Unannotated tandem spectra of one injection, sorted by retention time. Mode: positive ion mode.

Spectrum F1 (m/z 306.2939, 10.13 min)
strong (30-100%): 278.2859, 235.2023, 218.8717, 138.0909, 137.0836, 119.0856
medium (10-30%): 245.1134, 237.8807, 96.0876

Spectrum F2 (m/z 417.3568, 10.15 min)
strong (30-100%): 273.2212, 255.2106, 177.0915, 161.1317, 137.0596
medium (10-30%): 274.2245, 256.2177, 191.1093, 159.1144, 147.1186
weak (0-10%): 163.1125, 163.0772, 162.1339, 145.1008

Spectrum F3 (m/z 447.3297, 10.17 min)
strong (30-100%): 149.0960
medium (10-30%): 387.2848, 165.0919, 150.0996
weak (0-10%): 384.2559, 205.1203, 189.1308, 166.0890, 151.0739, 149.1355, 147.1157, 137.0981, 136.0402, 95.0872

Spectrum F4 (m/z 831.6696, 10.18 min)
strong (30-100%): 447.3081
medium (10-30%): 448.3118, 407.3140
weak (0-10%): 449.3097, 408.3155, 387.2843

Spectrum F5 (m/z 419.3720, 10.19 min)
strong (30-100%): 191.1071, 177.0911, 137.0594
medium (10-30%): 178.0950, 163.0758, 138.0644
weak (0-10%): 400.3334, 273.2232, 255.2122, 192.1108, 161.1328, 149.0957, 136.0515, 109.0648

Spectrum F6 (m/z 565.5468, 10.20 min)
strong (30-100%): 265.2519, 247.2422
medium (10-30%): 266.2580, 248.2471, 191.1785, 181.1604, 177.1632, 163.1465, 153.1277, 149.1320, 139.1098, 135.1159, 121.1004, 109.1013

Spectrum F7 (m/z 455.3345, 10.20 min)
strong (30-100%): 173.0210
weak (0-10%): 436.2931, 246.0780, 228.0648, 204.0647, 202.0500, 174.0256

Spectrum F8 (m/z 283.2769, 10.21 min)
strong (30-100%): 149.1333, 135.1165, 121.1004, 111.0807, 109.1011, 107.0851, 97.0645, 95.0851, 93.0683
medium (10-30%): 163.1476, 125.0963, 123.1171, 97.1008, 91.0558

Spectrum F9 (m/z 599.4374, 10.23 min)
strong (30-100%): 155.1065, 113.0956
medium (10-30%): 339.2220, 156.1111
weak (0-10%): 596.5420, 558.0290, 221.1541, 197.1252, 195.1358, 137.0880, 123.0390, 119.0877, 97.0609, 95.0873

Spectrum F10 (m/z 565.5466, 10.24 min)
strong (30-100%): 265.2534, 247.2422, 149.1324, 135.1163, 121.1007
medium (10-30%): 266.2565, 191.1798, 177.1639, 163.1483, 153.1268, 139.1112, 109.1004, 97.0997, 95.0846

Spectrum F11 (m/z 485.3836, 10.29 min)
strong (30-100%): 483.3450
medium (10-30%): 482.3713
weak (0-10%): 483.2605, 482.4231, 482.2824, 467.3587, 339.2134, 265.1789, 228.2250, 223.0885, 203.0686, 187.0782, 140.0733, 137.0635

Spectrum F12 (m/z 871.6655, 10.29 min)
strong (30-100%): 486.3648, 485.3605, 448.3116, 447.3082
weak (0-10%): 489.3611, 488.3612, 487.3641, 406.3248, 387.2854, 265.1780

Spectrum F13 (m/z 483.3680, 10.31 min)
strong (30-100%): 481.3661
weak (0-10%): 380.3392, 339.2210, 301.9558, 228.2350, 212.8966, 200.2063, 197.0426, 181.9891, 167.9709, 144.0981, 105.9735

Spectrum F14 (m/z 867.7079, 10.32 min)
strong (30-100%): 486.3623, 485.3597
medium (10-30%): 483.3372
weak (0-10%): 487.3610, 484.3508, 482.3651, 481.3652, 405.2986

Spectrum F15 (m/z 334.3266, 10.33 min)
strong (30-100%): 168.1387, 166.1208, 154.1224, 151.1102, 140.1072, 131.0866, 124.0751, 123.1171, 121.1021, 109.1008, 107.0856, 98.0606, 95.0843, 93.0683

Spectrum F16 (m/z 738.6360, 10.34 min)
strong (30-100%): 405.2991, 306.2795
medium (10-30%): 406.3042, 356.2905, 337.2746
weak (0-10%): 735.4830, 407.2938, 357.2928, 337.2130, 313.2712, 307.2855, 306.2426, 306.2189, 262.2580

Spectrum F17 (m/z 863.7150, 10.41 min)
strong (30-100%): 482.3681, 481.3641
medium (10-30%): 485.3585, 483.3401, 405.2975
weak (0-10%): 484.3641, 481.2171, 480.3629, 479.3381, 421.2229, 406.3016, 305.2812

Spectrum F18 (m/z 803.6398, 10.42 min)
strong (30-100%): 421.2932, 405.2980
medium (10-30%): 422.2958, 406.3004
weak (0-10%): 423.3181, 361.2718

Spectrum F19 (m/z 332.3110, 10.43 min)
strong (30-100%): 304.3033, 240.2698, 180.1371, 178.1248, 152.1031, 140.1065, 138.1248, 137.1302, 131.0848, 126.0904, 124.0762, 98.0599, 95.0843, 93.0693

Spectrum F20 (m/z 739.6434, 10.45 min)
strong (30-100%): 381.2974
medium (10-30%): 382.3008, 306.2789
weak (0-10%): 406.2971, 405.3009, 354.2781, 341.3017, 337.2712

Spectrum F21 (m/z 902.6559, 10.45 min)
strong (30-100%): 493.3152, 492.3108
medium (10-30%): 357.2826, 339.2680
weak (0-10%): 885.6026, 864.5738, 848.5721, 494.3167, 358.2814, 340.2778, 321.2542, 236.0930, 229.1542, 201.1665

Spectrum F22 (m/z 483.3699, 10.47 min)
strong (30-100%): 319.2624, 227.1037
medium (10-30%): 481.3613, 228.1064, 187.0693, 186.0684
weak (0-10%): 480.3651, 358.9992, 339.2249, 320.2664, 283.2639, 239.9832, 186.9865, 98.1038

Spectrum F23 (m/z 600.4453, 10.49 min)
strong (30-100%): 221.1540, 165.0913
medium (10-30%): 340.2392, 287.2024, 247.1731, 222.1578, 203.1439, 157.1019, 147.0826
weak (0-10%): 325.2198, 299.2023, 185.1325, 159.1165, 145.1006

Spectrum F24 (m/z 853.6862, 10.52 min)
strong (30-100%): 482.3356
medium (10-30%): 483.3398, 393.2969
weak (0-10%): 484.3414, 481.3644, 394.3090, 319.2614

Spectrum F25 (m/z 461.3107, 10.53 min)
strong (30-100%): 165.0907
medium (10-30%): 205.1189, 166.0949
weak (0-10%): 414.3492, 203.1042, 191.1068, 177.0902, 175.1125, 164.0827, 149.0964, 137.0958

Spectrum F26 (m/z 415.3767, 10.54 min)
strong (30-100%): 191.1073, 151.0748
medium (10-30%): 273.2214, 205.1227, 161.1314, 152.0786
weak (0-10%): 255.2116, 177.0897, 176.0805, 123.0798

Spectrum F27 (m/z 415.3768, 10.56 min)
strong (30-100%): 191.1064, 151.0750
medium (10-30%): 177.0912
weak (0-10%): 273.2212, 205.1223, 192.1102, 161.1315, 152.0784, 123.0798

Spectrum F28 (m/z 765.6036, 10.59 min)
strong (30-100%): 357.2786, 355.2637
medium (10-30%): 730.5486, 729.5454, 373.2746, 358.2813, 356.2674, 337.2529, 309.2571
weak (0-10%): 374.2799, 339.2701, 310.2620, 245.1551, 215.1799

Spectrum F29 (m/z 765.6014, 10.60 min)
strong (30-100%): 357.2790, 355.2636
medium (10-30%): 729.5432, 373.2737, 358.2826, 356.2662, 337.2539, 309.2581
weak (0-10%): 730.5485, 374.2779, 339.2672, 338.2557, 245.1558, 215.1795

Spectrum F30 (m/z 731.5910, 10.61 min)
strong (30-100%): 357.2788
medium (10-30%): 358.2818, 184.0723
weak (0-10%): 339.2619, 289.1522, 261.1856, 247.1689, 221.1541, 215.1795, 201.1637, 195.1357, 175.1492, 163.1496, 149.1321

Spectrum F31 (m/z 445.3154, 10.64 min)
strong (30-100%): 165.0907
medium (10-30%): 385.2719, 205.1208, 166.0918
weak (0-10%): 443.3452, 426.3118, 187.1514, 177.0919, 164.0813, 161.1334, 149.0966, 147.1157, 133.0991, 123.1156

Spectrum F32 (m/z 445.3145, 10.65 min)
strong (30-100%): 385.2698, 165.0913
medium (10-30%): 205.1231, 203.1066, 191.1096, 166.0922, 149.0992, 137.0980, 133.0973
weak (0-10%): 149.1318, 145.1032, 123.0796, 121.0980, 109.1030

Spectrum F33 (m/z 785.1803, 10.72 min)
strong (30-100%): 525.5078, 524.5037, 184.0728
weak (0-10%): 783.6065, 659.4640, 526.5272, 524.3953, 506.4934, 312.2971, 299.0591, 294.2841, 280.2665, 223.1659, 91.0494

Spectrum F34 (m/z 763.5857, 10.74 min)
strong (30-100%): 357.2792, 356.2704, 355.2642
medium (10-30%): 728.5368, 373.2752, 337.2552, 309.2558
weak (0-10%): 747.5555, 391.2866, 353.2524, 319.2406, 261.1963, 191.1052, 184.0708

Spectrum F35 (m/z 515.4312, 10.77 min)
strong (30-100%): 166.0907, 165.0904
medium (10-30%): 283.2642, 137.0943
weak (0-10%): 257.2679, 256.2641, 201.1674, 164.0834, 123.1170

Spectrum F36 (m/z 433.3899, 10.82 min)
strong (30-100%): 151.0749
medium (10-30%): 191.1075, 152.0788
weak (0-10%): 414.3544, 205.1248, 177.0891, 150.0661, 123.0805

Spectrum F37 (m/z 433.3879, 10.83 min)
strong (30-100%): 151.0751
medium (10-30%): 191.1069, 152.0789
weak (0-10%): 205.1227, 177.0907, 123.0793

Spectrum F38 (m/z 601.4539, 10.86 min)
strong (30-100%): 221.1536, 165.0907
medium (10-30%): 440.2921, 340.2430, 325.2218, 247.1689, 222.1555, 207.1376, 203.1429, 181.1198, 175.1492, 157.1018, 151.0739, 145.1019

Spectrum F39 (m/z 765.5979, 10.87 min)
strong (30-100%): 391.2846, 374.2778, 373.2759, 357.2799, 355.2623, 309.2578
medium (10-30%): 392.2843, 358.2828, 356.2672, 337.2545, 310.2628
weak (0-10%): 375.2767, 327.2727, 247.1666

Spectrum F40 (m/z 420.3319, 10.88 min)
strong (30-100%): 136.0391
medium (10-30%): 402.3063, 154.0477, 108.0445
weak (0-10%): 403.3007, 376.3255, 206.0794, 152.0815, 138.0613, 137.0404, 123.1175, 110.0545, 109.1035, 109.0497

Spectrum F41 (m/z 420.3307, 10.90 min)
strong (30-100%): 136.0390
medium (10-30%): 402.2999, 108.0452
weak (0-10%): 403.3045, 376.3195, 164.0355, 154.0504, 137.0424, 110.0599, 95.0849

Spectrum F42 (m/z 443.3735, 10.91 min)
strong (30-100%): 165.0899
medium (10-30%): 426.3512, 233.1492, 217.1187, 205.1210, 203.1039, 190.0993, 189.0888, 177.0911, 175.1108, 137.0984, 135.1179
weak (0-10%): 164.0852, 135.0808

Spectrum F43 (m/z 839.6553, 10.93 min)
strong (30-100%): 420.3126
medium (10-30%): 421.3109, 136.0404
weak (0-10%): 423.2984, 422.3224, 419.1762, 402.2955, 357.2754, 223.1417, 163.1402, 142.9379, 123.0346, 98.9850

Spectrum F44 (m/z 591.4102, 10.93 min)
strong (30-100%): 470.3460, 307.0742, 206.0640
medium (10-30%): 574.3732, 573.3705, 472.3513, 471.3484, 308.0785, 207.0704, 204.0482, 142.9384
weak (0-10%): 498.3399, 218.0648, 160.9495

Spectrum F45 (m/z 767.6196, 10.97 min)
strong (30-100%): 357.2814
medium (10-30%): 358.2850, 339.2704
weak (0-10%): 355.2657, 321.2585, 243.2097, 229.1976, 221.1557, 215.1812, 163.1499

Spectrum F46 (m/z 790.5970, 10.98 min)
strong (30-100%): 406.2991, 405.2975
medium (10-30%): 313.2755
weak (0-10%): 415.2851, 407.3041, 397.2735, 262.2521, 125.0198

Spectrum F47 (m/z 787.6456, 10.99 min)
strong (30-100%): 405.2975
medium (10-30%): 406.3036
weak (0-10%): 525.5107, 524.5022, 313.2760, 184.0741

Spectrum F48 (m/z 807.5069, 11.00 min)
strong (30-100%): 423.3093, 405.2964, 301.1555, 180.0997
medium (10-30%): 789.4400, 584.2713, 546.4803, 501.3120, 462.2088, 424.3154, 390.3361, 302.1611, 285.1244, 184.0752

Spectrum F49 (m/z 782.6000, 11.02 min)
strong (30-100%): 464.2848, 184.0716
medium (10-30%): 524.5045, 465.2896, 339.2755, 208.0665
weak (0-10%): 525.5018, 383.2056, 342.1752, 321.2614, 243.1745, 215.1777, 147.1151, 109.1019

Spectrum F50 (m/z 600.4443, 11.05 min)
strong (30-100%): 340.2396, 221.1551, 165.0925
medium (10-30%): 352.2366, 325.2129, 299.2002, 234.1613, 222.1603, 203.1472, 181.1212, 163.1086, 157.1005, 145.1008, 105.0683

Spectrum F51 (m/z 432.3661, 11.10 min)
strong (30-100%): 120.0799
medium (10-30%): 166.0878, 151.0744
weak (0-10%): 149.0558, 121.0836, 107.0473, 103.0542

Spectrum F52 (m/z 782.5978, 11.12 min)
strong (30-100%): 465.2858, 464.2848, 184.0737
medium (10-30%): 466.2855, 340.2726, 339.2691, 215.1791, 126.0206
weak (0-10%): 524.5107, 328.1608, 321.2581, 243.2107, 208.0667, 147.1197

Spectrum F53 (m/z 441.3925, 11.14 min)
strong (30-100%): 287.2344, 243.2002, 236.1696, 235.1693, 233.1955, 191.1807, 177.1645, 175.1467, 163.1474, 151.1508, 149.0945, 123.1154, 121.0996, 79.0524

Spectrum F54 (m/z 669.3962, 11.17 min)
strong (30-100%): 306.2791
medium (10-30%): 346.0833, 318.0543, 307.2818, 286.0290
weak (0-10%): 622.0227, 496.4724, 364.0927, 320.0462, 288.0260

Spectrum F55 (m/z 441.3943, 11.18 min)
strong (30-100%): 287.2396, 235.1707, 233.1887, 191.1779, 189.1639, 177.1632, 175.1468, 163.1492, 149.1336, 149.0957, 137.1316, 135.1158, 121.1017, 95.0849

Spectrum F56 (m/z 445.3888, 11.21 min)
strong (30-100%): 428.3665, 165.0912, 164.0830
medium (10-30%): 205.1221, 166.0952
weak (0-10%): 429.3682, 231.1362, 203.1443, 203.1081, 191.1057, 177.0921, 163.1129, 149.0964, 137.0980

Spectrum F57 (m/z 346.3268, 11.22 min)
strong (30-100%): 166.1239, 165.0922, 138.0914, 112.0761, 107.0860
medium (10-30%): 318.3076, 176.9737, 164.1079, 149.9453, 131.0831, 124.1124, 109.1026, 95.0462, 84.0781

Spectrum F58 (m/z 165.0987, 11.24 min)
strong (30-100%): 122.0733, 121.0649, 119.0864, 107.0479
medium (10-30%): 137.0966, 115.0556, 104.0617, 103.0533, 91.0533
weak (0-10%): 138.1002, 123.0778, 109.1034, 108.0531, 107.0825

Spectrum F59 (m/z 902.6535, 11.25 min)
strong (30-100%): 493.3147, 492.3114
medium (10-30%): 357.2802, 339.2684
weak (0-10%): 866.5946, 848.5906, 510.3209, 494.3158, 340.2737, 321.2565, 236.0934

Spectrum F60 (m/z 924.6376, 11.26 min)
strong (30-100%): 922.0082, 532.2992, 469.3572, 468.3442
medium (10-30%): 923.0038, 918.1159, 533.3008, 480.3521, 479.3378

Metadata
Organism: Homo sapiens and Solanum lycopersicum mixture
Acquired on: maXis
Study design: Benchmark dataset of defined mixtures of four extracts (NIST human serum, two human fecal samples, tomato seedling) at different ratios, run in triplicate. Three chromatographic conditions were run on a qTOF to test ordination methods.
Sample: extract: 70/30 methanol/water, SPE Oasis HLB; serum percent: 0; material: mixture of human serum (NIST SRM 1950), human fecal extracts and tomato seedling extract
Title: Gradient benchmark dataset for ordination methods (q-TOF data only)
